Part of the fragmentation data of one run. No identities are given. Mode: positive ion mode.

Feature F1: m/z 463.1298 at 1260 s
M/Z                 relative abundance
109.101             29.94
123.115             21.91
128.954             57.21
135.080             34.24
135.120             21.88
140.182             20.00
149.060             41.35
179.141             19.32
195.139             23.64
294.751             21.27
299.194             26.07
405.334             100.00
419.242             81.35
423.225             91.65
445.369             40.30
446.959             22.46
460.218             21.76

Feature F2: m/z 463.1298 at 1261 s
M/Z                 relative abundance
122.979             4.11
209.141             6.63
255.243             17.54
291.267             4.31
321.041             5.62
333.414             5.25
362.425             3.50
365.328             6.09
375.443             4.42
376.307             4.36
389.350             4.95
402.358             6.35
403.356             12.24
405.408             27.49
407.410             5.93
419.344             20.29
420.392             4.11
435.443             4.80
444.418             19.62
445.391             100.00
446.210             27.08
454.506             4.92

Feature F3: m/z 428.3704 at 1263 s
M/Z                 relative abundance
309.279             100.00
428.374             71.14

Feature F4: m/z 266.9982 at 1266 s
M/Z                 relative abundance
81.065              6.79
83.060              8.67
95.098              13.07
97.080              15.44
109.056             11.29
111.079             10.39
123.077             18.21
125.038             6.46
137.106             12.01
151.133             10.22
155.119             11.25
165.151             11.47
169.076             17.13
183.084             6.06
193.179             10.53
207.160             11.30
209.075             12.08
211.050             6.51
221.212             13.20
231.248             16.05
248.213             15.56
249.165             100.00

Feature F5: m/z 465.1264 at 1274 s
M/Z                 relative abundance
95.997              2.33
104.038             2.75
109.100             4.45
128.953             4.19
133.086             3.82
148.096             2.31
149.061             4.03
151.149             3.85
163.110             2.29
171.138             100.00
172.141             34.40
303.007             2.29
333.283             2.60
358.367             2.11
366.678             2.80
385.431             2.43
406.336             4.43

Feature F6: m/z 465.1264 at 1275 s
M/Z                 relative abundance
133.065             7.10
171.008             80.47
172.128             24.91
177.126             5.62
259.173             4.60
271.169             15.76
283.130             27.03
315.338             11.24
347.309             4.06
349.314             5.66
377.257             8.14
391.409             4.57
404.181             7.24
405.313             24.05
406.349             7.26
407.188             4.61
419.417             9.99
421.396             7.87
429.465             5.14
446.385             24.69
447.360             100.00
448.362             25.32

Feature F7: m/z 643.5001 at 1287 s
M/Z                 relative abundance
140.107             0.68
376.245             0.51
377.254             4.14
378.261             1.54
402.262             0.81
445.316             23.73
458.322             0.79
475.314             4.13
489.379             9.78
501.379             2.24
514.385             1.01
531.377             45.12
557.441             12.46
570.451             0.56
571.458             1.01
587.438             0.95
628.478             0.64
643.502             100.00

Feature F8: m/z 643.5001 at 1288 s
M/Z                 relative abundance
377.265             2.44
378.366             5.39
445.378             16.78
475.360             4.82
489.458             5.30
490.434             1.57
501.434             4.17
531.428             100.00
557.529             18.53
587.534             1.42
613.577             1.79
625.659             1.09
626.532             1.03

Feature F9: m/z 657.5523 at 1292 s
M/Z                 relative abundance
137.984             2.34
348.301             9.30
460.449             100.00
461.460             4.39
485.502             4.00
486.491             9.93
487.397             3.21
518.499             14.55
519.495             1.79
541.532             3.51
544.679             5.37
545.484             52.10
546.546             2.52
583.604             4.11
597.560             30.00
598.503             4.96
599.442             3.81
615.726             1.50
639.499             2.88
640.558             7.56
647.370             2.11
657.548             15.19

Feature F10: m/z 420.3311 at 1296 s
M/Z                 relative abundance
171.118             73.10
266.284             62.94
401.270             1.53
403.271             100.00

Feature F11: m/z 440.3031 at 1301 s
M/Z                 relative abundance
169.112             1.18
266.284             66.31
267.288             43.12
268.291             100.00
284.295             28.20
285.298             19.45
286.301             54.93
364.263             2.73
365.266             4.27
366.267             19.04
381.304             2.16
388.760             1.23
420.286             3.31
422.293             59.77
440.304             77.00

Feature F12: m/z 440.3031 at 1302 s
M/Z                 relative abundance
266.313             1.13
267.299             1.33
268.278             1.83
284.282             7.12
285.284             6.05
286.296             12.94
366.373             1.26
379.291             1.03
397.296             7.91
420.323             3.82
421.430             13.05
422.348             100.00
423.329             2.68

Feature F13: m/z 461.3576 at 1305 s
M/Z                 relative abundance
93.044              1.01
116.886             1.07
120.967             1.21
145.998             3.85
149.059             1.07
176.993             3.27
178.997             1.63
195.002             1.21
240.134             1.01
249.216             1.12
339.286             2.56
401.243             8.05
418.241             9.63
419.251             100.00
444.347             1.75
461.363             36.21

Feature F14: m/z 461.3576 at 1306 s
M/Z                 relative abundance
209.197             1.91
322.332             2.17
349.335             5.72
351.220             6.38
374.386             1.77
377.214             5.83
388.299             2.44
401.250             80.08
402.235             5.45
403.309             4.35
404.496             5.81
405.473             3.45
406.239             2.46
418.234             12.12
419.264             100.00
420.355             3.69
425.690             1.77
427.411             1.99
443.397             5.38
444.312             35.08
445.222             21.51
453.807             2.31

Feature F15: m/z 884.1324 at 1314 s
M/Z                 relative abundance
340.012             22.64
482.188             2.00
508.395             1.28
509.279             2.91
510.139             100.00
528.143             23.51
632.144             1.27
743.837             1.08
772.608             1.19
796.664             3.61
797.636             11.98
799.501             2.81
823.457             1.31
824.378             1.13
825.492             1.31
832.526             1.29
839.988             1.22
842.038             1.97
848.572             1.29
866.521             6.75
867.193             7.42

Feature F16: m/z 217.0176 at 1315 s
M/Z                 relative abundance
83.055              3.38
107.134             3.54
114.021             3.15
115.000             7.97
119.041             2.43
121.102             2.99
129.069             3.05
133.014             5.95
134.983             5.12
149.010             3.35
155.048             36.40
157.083             100.00
158.046             12.47
161.100             14.14
172.175             2.87
173.122             58.06
173.910             2.70
175.078             29.76
176.084             11.04
189.065             29.37
199.125             42.94
199.989             7.51

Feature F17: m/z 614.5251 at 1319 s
M/Z                 relative abundance
140.042             1.92
357.176             1.03
363.409             2.13
390.427             1.55
415.336             2.59
460.534             9.75
461.515             1.14
475.457             100.00
476.419             3.58
501.464             7.26
502.469             64.84
503.457             10.95
529.400             1.96
530.413             2.47
542.625             1.90
554.373             1.20
556.447             1.04
596.447             3.67
597.499             7.60
599.816             2.04

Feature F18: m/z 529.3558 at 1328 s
M/Z                 relative abundance
121.975             30.64
408.340             100.00
445.118             1.30
447.362             1.56
468.542             1.04
469.431             2.72
470.386             2.71
471.349             1.46
485.471             1.01
511.468             5.88
512.314             2.16
520.382             2.42
521.132             2.95

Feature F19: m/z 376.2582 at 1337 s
M/Z                 relative abundance
109.130             6.34
151.081             7.81
177.136             8.18
191.183             5.96
207.993             8.22
209.157             12.90
247.136             10.85
254.252             6.70
291.115             6.58
292.217             7.22
293.203             58.51
294.299             9.94
302.350             22.38
316.287             14.00
317.329             7.39
318.281             6.32
319.343             7.71
341.388             9.64
357.376             19.01
358.406             100.00
359.283             46.57
360.182             16.13

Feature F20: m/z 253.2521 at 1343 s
M/Z                 relative abundance
67.004              7.09
71.053              21.66
81.024              29.27
83.080              15.01
95.084              23.97
97.037              23.21
109.067             32.67
111.034             12.04
123.038             27.00
137.042             15.44
151.136             21.70
165.152             9.76
169.072             8.71
179.148             9.09
193.060             32.62
194.975             45.29
196.223             20.47
207.206             12.30
210.954             52.59
217.127             14.03
235.159             100.00
236.183             12.89

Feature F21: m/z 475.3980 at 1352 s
M/Z                 relative abundance
140.107             2.13
209.151             10.41
235.167             0.56
289.214             0.64
291.230             2.11
321.276             19.23
347.292             0.79
348.251             0.85
363.275             41.80
376.260             0.93
401.340             0.55
403.355             4.28
404.314             0.82
460.377             6.27
475.399             100.00

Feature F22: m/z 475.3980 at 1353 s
M/Z                 relative abundance
209.040             4.53
291.220             1.59
321.238             30.08
363.243             100.00
364.154             2.17
376.235             3.92
403.357             8.96
419.218             3.69
457.333             2.50
460.386             18.84

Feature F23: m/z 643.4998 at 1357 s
M/Z                 relative abundance
140.107             18.47
154.123             4.13
376.246             2.85
377.253             9.14
378.261             20.75
417.322             3.92
430.294             3.06
445.316             100.00
458.323             2.98
475.314             32.47
488.372             2.45
489.379             13.64
490.386             8.69
501.379             14.03
516.357             3.41
529.446             6.80
531.376             29.79
540.439             2.20
557.441             68.26
587.440             6.94
613.503             4.24
625.490             2.82

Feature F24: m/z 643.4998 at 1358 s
M/Z                 relative abundance
376.342             1.37
378.268             22.07
445.372             16.96
458.417             1.68
475.371             21.78
488.478             4.09
489.449             3.14
490.463             33.25
501.461             9.51
503.519             1.38
513.494             1.56
516.450             5.44
531.414             100.00
556.611             3.02
557.495             85.74
558.307             1.62
570.565             2.10
587.492             22.25
613.536             28.10
615.690             3.49
625.547             7.34
626.648             1.87

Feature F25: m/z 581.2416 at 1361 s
M/Z                 relative abundance
147.117             4.61
189.164             1.44
239.047             5.60
295.110             3.01
337.024             27.64
393.087             41.99
413.055             1.14
469.117             22.53
525.180             99.02
581.243             100.00

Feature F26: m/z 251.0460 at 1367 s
M/Z                 relative abundance
109.108             8.32
111.094             5.97
117.031             3.31
121.006             3.23
123.013             13.84
125.089             3.19
135.050             4.24
137.050             4.25
138.991             4.22
149.106             6.38
151.163             5.55
163.096             4.65
167.079             5.36
175.099             8.12
177.075             4.44
191.161             10.87
193.233             11.27
205.158             4.21
209.192             5.55
215.095             8.59
233.168             100.00
234.214             5.75

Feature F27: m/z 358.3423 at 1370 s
M/Z                 relative abundance
130.149             8.41
172.124             21.26
179.113             5.14
200.230             5.73
240.253             15.20
254.289             8.97
256.216             5.66
261.275             5.07
268.173             5.55
272.340             14.75
282.322             7.83
296.366             5.60
298.310             16.63
300.198             6.28
302.190             16.33
303.187             15.27
313.262             5.04
314.236             9.86
323.283             5.73
326.304             7.53
340.348             100.00
341.274             64.70

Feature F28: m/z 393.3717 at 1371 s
M/Z                 relative abundance
108.973             8.31
122.980             8.75
137.086             2.95
149.079             4.82
151.020             12.95
165.127             3.30
191.187             3.40
193.099             5.15
233.242             5.03
237.223             3.28
251.176             3.86
271.158             3.61
281.253             3.29
319.232             2.83
333.250             4.23
335.349             2.95
337.073             22.73
347.347             3.69
357.305             9.82
375.312             100.00
376.335             54.54
393.367             8.59

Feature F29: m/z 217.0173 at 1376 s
M/Z                 relative abundance
72.054              4.20
97.096              2.78
111.056             14.39
115.065             3.57
129.013             5.31
130.084             2.85
135.105             8.70
137.110             6.43
138.111             4.52
143.139             3.66
147.120             9.89
149.096             4.68
155.068             73.44
157.005             89.11
157.890             12.92
161.044             14.99
173.093             65.67
174.090             9.33
175.072             35.30
175.996             16.69
189.116             15.64
198.984             100.00

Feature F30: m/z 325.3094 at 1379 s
M/Z                 relative abundance
97.133              1.84
109.039             1.79
110.976             2.24
137.084             2.79
151.133             2.29
165.136             1.74
166.137             1.79
192.162             1.91
251.022             2.19
252.166             2.48
266.247             21.18
267.223             16.99
280.298             4.07
284.136             3.54
290.235             7.11
291.329             3.99
295.313             1.63
296.336             2.23
298.289             83.69
307.699             4.24
308.319             100.00
309.228             7.70

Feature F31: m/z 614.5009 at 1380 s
M/Z                 relative abundance
140.119             2.99
363.395             1.31
364.367             1.73
390.343             2.54
415.332             2.09
427.338             2.91
460.471             4.32
475.452             17.03
476.490             1.52
484.377             1.65
501.562             5.06
502.449             56.01
503.498             8.98
529.044             1.38
539.526             3.02
554.275             1.63
555.594             1.26
579.473             1.65
596.556             100.00
597.517             26.56
599.694             2.56

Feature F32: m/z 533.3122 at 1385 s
M/Z                 relative abundance
315.233             5.18
347.303             8.75
392.448             9.80
413.358             14.29
434.366             6.67
445.472             6.77
448.191             8.62
451.479             6.54
461.339             5.06
473.509             14.95
474.576             5.65
475.495             13.77
477.373             6.92
487.466             4.82
489.345             9.02
497.030             6.44
498.487             5.36
514.879             10.76
515.549             100.00
516.375             20.74
521.795             11.24
524.904             23.99

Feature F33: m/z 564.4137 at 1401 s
M/Z                 relative abundance
364.324             1.37
424.441             2.47
462.483             1.90
480.442             100.00
481.451             14.22
508.434             42.21
509.453             5.80
546.579             5.50
547.430             3.84

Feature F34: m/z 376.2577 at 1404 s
M/Z                 relative abundance
83.041              5.75
95.116              6.96
112.955             17.29
122.983             5.26
130.968             35.30
135.061             4.16
151.050             4.61
291.241             4.03
293.147             33.13
294.155             3.99
302.233             19.07
316.248             7.86
318.300             4.38
321.138             4.96
331.407             4.46
340.381             5.19
341.285             5.93
344.241             4.10
357.312             12.82
358.261             51.42
359.232             25.76
376.262             100.00

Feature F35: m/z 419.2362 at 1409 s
M/Z                 relative abundance
115.024             2.02
116.972             45.58
121.082             1.87
127.034             2.17
167.052             2.33
181.018             2.81
193.066             22.63
219.112             8.09
221.077             48.07
275.198             3.01
293.236             2.24
297.125             100.00
307.201             1.63
323.234             2.96
341.249             2.76
345.205             5.66
361.373             2.37
363.149             31.98
383.385             1.85
391.422             1.84
401.345             41.97
402.292             4.13

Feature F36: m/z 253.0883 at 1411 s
M/Z                 relative abundance
58.973              17.29
83.025              4.82
97.101              6.70
109.038             6.14
111.100             7.80
137.152             6.46
138.053             6.89
151.058             16.86
155.086             4.91
165.008             7.98
168.991             14.05
178.199             4.89
179.172             6.51
193.013             26.25
195.008             46.44
196.166             16.48
197.161             7.11
207.162             10.17
210.982             43.53
217.174             15.34
235.123             100.00
236.257             8.37

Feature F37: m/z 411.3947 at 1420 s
M/Z                 relative abundance
99.050              11.50
140.173             4.71
155.138             6.01
216.993             100.00
217.906             3.31
221.144             8.86
271.199             2.97
281.203             7.05
299.269             6.27
304.908             3.70
307.325             4.60
333.405             3.69
337.413             3.34
351.244             14.54
353.251             3.43
355.315             10.57
369.331             7.67
370.450             3.17
375.407             5.03
393.342             93.55
394.456             19.38
411.393             23.45

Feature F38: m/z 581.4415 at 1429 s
M/Z                 relative abundance
171.159             1.36
199.055             2.07
200.139             1.38
301.289             1.49
440.504             4.48
461.482             1.59
464.768             1.47
469.310             1.46
479.446             1.44
496.288             7.28
497.511             4.39
507.563             1.88
520.363             1.60
521.494             6.83
523.601             4.91
525.227             30.05
526.294             5.19
545.420             1.54
546.394             1.48
563.523             13.56
564.497             100.00
565.370             1.75

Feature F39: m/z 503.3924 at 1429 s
M/Z                 relative abundance
128.954             1.72
140.107             13.18
157.026             0.69
181.083             0.88
237.146             15.62
251.046             2.26
256.784             0.70
263.161             1.82
319.224             3.80
339.319             0.71
349.271             16.37
359.847             0.68
363.273             3.07
376.251             1.17
391.269             65.53
418.011             0.74
431.349             4.76
432.308             0.84
445.366             10.78
475.407             1.08
488.370             2.99
503.396             100.00

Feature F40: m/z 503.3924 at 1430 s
M/Z                 relative abundance
349.273             21.35
377.244             8.22
381.395             2.95
391.327             86.62
392.297             6.65
415.278             2.64
421.305             2.88
429.470             2.97
431.285             7.86
443.400             96.58
445.383             29.35
446.459             2.76
447.360             3.66
457.526             3.05
458.726             2.80
461.293             100.00
467.430             3.86
474.487             4.04
485.437             30.30
486.462             43.82
488.477             13.83
495.218             3.77

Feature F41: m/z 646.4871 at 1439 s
M/Z                 relative abundance
432.471             3.02
433.455             3.71
475.512             6.49
476.557             12.55
488.381             2.80
489.595             2.87
493.459             7.75
517.599             2.50
518.488             8.70
519.482             21.73
526.442             3.40
527.446             14.07
534.453             28.22
535.456             100.00
536.407             3.12
542.567             18.25
573.495             2.85
575.589             8.39
586.090             3.43
600.534             31.27
629.557             12.48
632.569             35.33

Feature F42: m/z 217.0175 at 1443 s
M/Z                 relative abundance
114.115             6.40
115.145             1.87
121.097             3.10
128.936             2.36
132.984             3.11
149.118             6.83
155.023             33.96
156.050             2.75
157.014             100.00
157.941             14.11
159.004             4.10
160.100             1.92
161.125             5.25
173.084             44.95
174.130             4.10
175.110             24.96
175.993             6.27
181.125             4.16
189.156             11.16
198.051             4.70
199.119             38.55
209.218             3.08

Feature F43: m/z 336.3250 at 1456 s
M/Z                 relative abundance
95.085              43.59
97.101              26.65
100.076             12.26
107.085             10.73
109.101             35.94
111.117             16.31
114.092             10.99
121.101             18.36
123.117             24.99
128.107             11.57
133.102             13.32
135.117             20.15
137.133             13.10
147.117             13.43
149.133             18.91
161.133             12.54
264.269             40.64
292.299             27.99
301.289             57.54
308.259             28.29
319.299             72.44
336.324             100.00

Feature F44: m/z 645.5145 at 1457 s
M/Z                 relative abundance
105.114             3.40
129.141             2.52
137.120             2.67
145.947             2.54
181.825             3.19
244.948             2.79
311.291             5.13
346.285             3.08
363.276             4.21
398.835             3.19
431.337             66.11
460.415             3.89
461.333             9.86
465.236             7.33
486.431             4.29
517.398             98.63
526.288             19.95
528.122             2.60
559.459             9.97
572.372             2.57
577.098             3.05
645.518             100.00

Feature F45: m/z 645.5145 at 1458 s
M/Z                 relative abundance
312.352             4.84
431.415             26.86
460.530             6.88
461.373             8.37
487.571             9.13
504.476             4.82
517.451             100.00
526.340             68.85
527.486             5.58
533.371             7.05
559.537             28.66
560.319             6.54
561.265             6.98
583.959             5.54
584.784             4.38
585.519             15.94
587.465             6.52
599.541             4.83
610.452             4.40
615.650             5.22
627.513             21.92
628.647             26.54

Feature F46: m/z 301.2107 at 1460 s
M/Z                 relative abundance
101.059             6.63
111.080             8.44
121.070             7.80
135.025             11.38
147.072             4.46
149.044             5.08
175.166             13.17
185.086             5.53
189.155             12.45
203.254             4.89
205.225             7.67
217.206             14.20
219.256             3.92
231.248             6.35
240.298             4.03
245.243             14.42
255.239             11.74
259.224             7.01
265.153             5.36
271.312             31.54
283.258             100.00
284.312             12.21

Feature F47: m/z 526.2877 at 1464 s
M/Z                 relative abundance
104.107             4.09
106.050             2.05
124.938             2.71
167.980             27.20
184.074             10.79
185.077             3.69
185.991             4.32
186.077             2.19
198.149             1.16
199.152             1.49
282.280             2.15
283.282             2.00
311.295             1.18
321.129             5.09
341.306             1.41
465.235             100.00
483.245             4.86
526.287             18.75

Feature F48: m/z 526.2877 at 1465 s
M/Z                 relative abundance
167.871             2.97
184.051             1.30
243.185             1.77
244.206             1.59
311.375             1.18
321.204             4.15
327.226             2.95
341.394             8.04
421.360             2.99
425.396             1.12
441.311             1.76
444.435             1.04
463.276             1.72
465.289             100.00
466.415             3.88
467.239             1.58
468.273             1.54
491.452             1.30
507.468             3.83
508.412             50.73
509.517             14.73
517.939             3.13

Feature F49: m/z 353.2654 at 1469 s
M/Z                 relative abundance
81.072              14.67
83.034              15.33
95.063              42.65
97.058              24.93
109.029             82.76
111.012             32.35
123.022             79.25
125.006             28.25
137.054             43.63
151.063             100.00
165.083             49.32
179.123             24.88
191.118             51.37
193.112             73.39
207.177             23.10
233.180             32.98
247.312             15.37
275.245             24.55
291.268             19.89
309.318             18.36
317.344             68.70
335.318             94.24

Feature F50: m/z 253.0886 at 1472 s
M/Z                 relative abundance
59.036              28.44
83.103              4.48
95.087              6.95
109.147             8.95
111.017             3.92
122.949             9.67
125.111             4.12
127.055             3.92
137.068             7.97
138.098             5.01
151.120             9.33
165.155             5.13
169.008             5.42
179.208             6.59
192.982             26.37
195.030             75.15
196.209             17.32
207.155             13.83
211.055             42.72
217.158             16.89
235.133             100.00
236.182             14.04

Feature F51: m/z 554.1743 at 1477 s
M/Z                 relative abundance
283.241             3.73
297.191             6.03
327.218             5.53
369.407             15.33
371.054             29.08
421.334             4.45
437.441             4.29
465.205             3.73
469.323             6.02
476.397             4.89
477.696             5.03
492.354             13.96
493.476             11.93
494.396             6.59
495.408             6.28
496.446             9.77
509.487             3.67
518.426             4.52
519.335             14.06
535.480             28.42
536.354             100.00
537.410             76.76

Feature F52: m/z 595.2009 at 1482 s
M/Z                 relative abundance
317.200             17.26
339.094             29.91
340.073             16.73
341.137             17.77
395.361             14.43
401.443             15.03
449.367             25.02
455.483             17.48
457.409             15.20
463.362             18.39
465.298             27.00
477.439             33.78
507.360             24.63
521.476             19.74
532.284             21.97
535.454             76.06
537.455             62.40
562.548             23.83
563.505             18.14
576.622             48.45
577.615             100.00
587.147             15.24

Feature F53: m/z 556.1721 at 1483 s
M/Z                 relative abundance
283.307             9.74
362.359             7.45
368.980             11.33
371.155             16.64
373.182             12.66
423.403             9.45
467.386             11.22
469.443             11.66
471.333             16.28
481.321             8.06
482.242             7.59
496.454             14.28
498.483             16.93
509.440             6.77
513.374             8.82
521.201             17.27
524.786             10.16
528.506             9.14
537.482             39.45
538.548             100.00
539.491             48.14
547.055             15.09

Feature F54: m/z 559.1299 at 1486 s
M/Z                 relative abundance
217.076             18.85
287.297             9.16
291.969             10.79
355.152             9.66
364.288             8.73
365.386             61.00
371.374             9.85
373.350             9.43
411.312             34.27
412.404             15.16
471.357             14.62
473.407             11.01
474.365             9.17
483.557             13.47
498.308             11.51
499.389             17.74
500.410             24.84
501.393             18.51
515.469             11.94
540.495             33.86
541.464             100.00
542.440             13.94

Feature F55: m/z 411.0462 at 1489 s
M/Z                 relative abundance
149.098             1.30
217.000             100.00
217.777             1.44
267.253             1.06
323.347             1.06
350.435             2.12
351.311             3.11
353.351             2.11
365.387             1.48
367.391             1.01
369.352             1.08
374.338             1.31
375.460             2.53
393.369             16.26
394.293             1.52

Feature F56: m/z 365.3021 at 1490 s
M/Z                 relative abundance
97.001              29.27
123.016             6.71
137.144             7.25
151.194             6.21
165.169             4.77
179.181             4.27
207.252             6.51
243.269             4.45
251.303             5.67
253.112             29.74
279.272             5.00
291.278             5.43
303.291             4.69
305.241             15.37
307.367             14.82
309.213             14.25
319.341             5.19
323.394             5.77
329.344             11.18
337.388             5.59
347.357             100.00
348.335             12.51

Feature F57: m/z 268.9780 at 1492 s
M/Z                 relative abundance
109.143             5.91
111.084             3.59
123.030             4.76
135.113             3.52
137.040             5.90
149.123             4.07
153.129             6.51
155.098             5.12
169.151             3.16
179.136             3.48
181.114             4.31
185.131             4.19
186.994             3.91
193.214             3.18
209.178             5.26
213.184             3.61
226.273             3.27
227.277             4.98
233.172             35.84
250.201             12.70
251.178             100.00
252.259             4.56

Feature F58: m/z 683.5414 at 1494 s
M/Z                 relative abundance
301.226             58.87
327.187             29.44
353.054             11.03
355.165             10.29
405.214             13.21
415.477             10.40
427.176             51.99
429.198             59.08
543.472             11.65
571.564             15.25
598.442             18.59
599.382             15.97
607.634             48.91
609.594             12.03
623.465             37.89
624.498             25.89
625.512             59.54
641.118             12.03
647.518             100.00
665.554             61.05
666.441             61.92
667.616             13.24

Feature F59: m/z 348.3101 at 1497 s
M/Z                 relative abundance
89.060              10.55
133.100             8.55
134.035             7.58
151.114             45.83
152.092             34.11
163.057             7.51
165.149             8.64
169.059             5.99
191.108             7.99
210.156             6.37
218.216             6.44
221.134             5.93
230.221             12.99
249.251             5.63
274.222             5.76
288.101             12.65
290.107             11.08
292.323             7.16
305.283             7.46
330.259             100.00
331.396             22.16
340.240             5.59

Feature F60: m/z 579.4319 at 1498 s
M/Z                 relative abundance
301.158             100.00
302.241             9.76
311.355             1.15
376.257             2.20
385.285             1.19
440.345             2.10
478.403             1.54
496.339             66.36
505.401             1.33
519.467             4.73
521.175             2.70
522.327             1.07
524.368             13.85
543.497             1.21
560.684             1.47
561.459             9.51
562.425             3.51
563.215             1.08
579.432             5.21

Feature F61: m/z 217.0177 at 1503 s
M/Z                 relative abundance
114.118             4.22
115.115             6.03
121.129             6.33
129.039             9.95
131.162             4.49
133.092             2.57
135.143             5.19
143.112             3.80
145.054             2.82
149.059             3.90
154.994             54.00
155.957             4.00
157.066             100.00
158.112             16.33
173.091             45.95
174.107             4.72
175.223             27.98
176.048             24.84
182.177             3.27
189.168             27.10
199.089             52.10
200.005             7.59

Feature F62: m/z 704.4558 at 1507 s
M/Z                 relative abundance
95.085              2.34
101.060             41.87
109.101             1.77
111.044             13.02
125.000             2.79
128.953             3.77
129.054             4.86
169.086             8.25
170.942             1.57
183.102             2.30
183.174             2.59
184.073             100.00
187.097             15.99
201.185             16.41
227.128             2.11
241.144             15.08
241.216             6.85
255.232             46.39
287.149             35.08
390.052             1.60
441.322             6.48
587.814             1.69

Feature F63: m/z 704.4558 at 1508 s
M/Z                 relative abundance
184.031             22.50
255.181             41.89
287.144             35.91
301.225             1.85
377.247             1.90
427.300             1.54
441.470             33.30
487.360             100.00
569.441             7.36
572.521             1.91
619.295             3.97
620.247             1.77
627.570             29.61
641.488             2.52
644.473             3.00
645.480             3.42
646.522             5.04
657.755             1.82
661.257             1.70
673.714             1.64
686.364             12.93
687.520             7.52

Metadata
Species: Homo sapiens
Instrument: LTQ Orbitrap Velos
Preparation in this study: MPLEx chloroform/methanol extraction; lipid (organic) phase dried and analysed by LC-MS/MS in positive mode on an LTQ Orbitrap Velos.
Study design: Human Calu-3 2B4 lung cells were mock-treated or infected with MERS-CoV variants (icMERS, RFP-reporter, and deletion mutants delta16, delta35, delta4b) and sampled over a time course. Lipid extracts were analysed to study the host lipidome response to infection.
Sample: time: 0 hours; method: lipidomics, positive mode; treatment: MERS-CoV delta16 mutant infection; material: Calu-3 2B4 cells
Project: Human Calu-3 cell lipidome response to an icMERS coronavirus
